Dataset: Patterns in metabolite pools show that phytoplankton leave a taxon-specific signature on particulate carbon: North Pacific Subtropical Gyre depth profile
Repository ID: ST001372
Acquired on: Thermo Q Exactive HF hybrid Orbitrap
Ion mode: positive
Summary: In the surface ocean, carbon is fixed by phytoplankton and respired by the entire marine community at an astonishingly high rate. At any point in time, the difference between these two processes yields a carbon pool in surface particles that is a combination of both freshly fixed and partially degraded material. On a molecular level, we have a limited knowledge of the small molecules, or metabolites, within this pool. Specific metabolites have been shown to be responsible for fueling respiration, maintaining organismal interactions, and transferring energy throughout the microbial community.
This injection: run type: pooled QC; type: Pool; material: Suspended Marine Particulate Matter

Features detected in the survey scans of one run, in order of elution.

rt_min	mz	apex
0.90	111.117	6.5e4
0.90	161.096	6.5e4
0.90	115.076	6.0e4
0.90	143.107	5.7e4
0.90	213.283	5.4e4
0.90	229.073	5.3e4
0.90	167.107	5.2e4
0.90	181.126	5.2e4
0.90	155.107	5.1e4
0.90	255.232	4.8e4
0.90	332.076	4.9e5
0.90	348.071	4.7e5
0.90	133.099	3.8e5
0.90	172.133	3.7e5
0.90	244.130	3.0e5
0.90	370.053	2.3e5
0.90	182.118	2.3e5
0.90	208.635	2.1e5
0.90	354.058	1.3e5
0.90	188.122	1.1e5
0.90	212.129	1.1e5
0.90	201.639	8.9e4
0.90	216.645	8.6e4
0.90	201.627	8.5e4
0.90	230.150	8.5e4
0.90	169.097	8.3e4
0.90	218.139	7.8e4
0.90	246.157	7.4e4
0.90	111.081	4.9e4
0.91	182.068	5.8e5
0.91	204.079	5.5e5
0.91	259.129	5.5e5
0.91	183.077	3.8e5
0.91	184.134	2.8e5
0.91	130.050	2.7e5
0.91	259.166	2.4e5
0.91	126.067	2.2e5
0.91	345.047	2.0e5
0.91	206.076	1.8e5
0.91	305.121	1.6e5
